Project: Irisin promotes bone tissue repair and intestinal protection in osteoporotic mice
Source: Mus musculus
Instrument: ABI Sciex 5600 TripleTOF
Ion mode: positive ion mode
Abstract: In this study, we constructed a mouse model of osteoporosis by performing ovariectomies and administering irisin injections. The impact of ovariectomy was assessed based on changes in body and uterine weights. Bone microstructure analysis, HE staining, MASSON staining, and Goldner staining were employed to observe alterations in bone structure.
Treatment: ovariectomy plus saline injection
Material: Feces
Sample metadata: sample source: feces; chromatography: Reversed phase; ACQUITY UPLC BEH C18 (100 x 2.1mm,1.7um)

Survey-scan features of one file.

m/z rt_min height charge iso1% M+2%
294.8633 12.82 9.1e5 - - -
171.0348 12.83 1.0e6 - - -
282.9110 12.84 6.1e6 1 13 9
241.8842 12.84 1.6e6 - - -
199.9759 12.85 3.7e6 - - -
184.0033 12.85 1.9e6 - - -
201.9761 12.85 1.5e6 - - -
172.9967 12.87 9.4e5 - - -
102.5095 12.88 6.0e6 - - -
235.0006 12.90 4.7e6 - - -
250.9730 12.90 2.0e6 - - -
104.0091 12.90 1.6e6 - - -
111.9847 12.90 1.4e6 - - -
276.0273 12.90 1.4e6 - - -
190.9798 12.91 7.3e6 1 6 53
197.9929 12.91 1.0e6 - - -
162.9846 12.91 1.0e6 - - -
93.5044 12.92 4.4e6 - - -
104.5074 12.92 2.4e6 - - -
116.0152 12.92 2.0e6 - - -
121.9582 12.92 1.1e6 - - -
247.9439 12.92 9.7e5 - - -
103.5079 12.93 3.3e6 - - -
153.9488 12.93 1.1e6 - - -
115.0158 12.94 2.7e6 - - -
194.9755 12.97 2.6e6 - - -
151.9499 12.97 1.9e6 - - -
110.0245 12.97 9.9e5 - - -
98.5159 13.00 9.2e5 - - -
169.9777 13.01 9.4e6 - - -
149.9531 13.01 2.9e6 - - -
146.0388 13.01 1.3e6 - - -
172.9969 13.07 1.0e6 - - -
169.9979 13.10 1.6e6 - - -
159.9650 13.16 1.0e6 - - -
111.9687 13.17 2.8e6 - - -
276.8973 13.20 9.7e5 - - -
114.9673 13.26 9.7e5 - - -
90.0089 13.33 1.0e6 - - -
131.9744 13.38 2.4e6 - - -
129.0548 13.39 2.1e6 - - -
129.0547 13.55 1.5e6 - - -
99.0775 14.01 9.8e5 - - -
99.0842 14.71 9.1e5 - - -
99.0842 14.90 8.9e5 - - -
99.0776 14.92 1.0e6 - - -
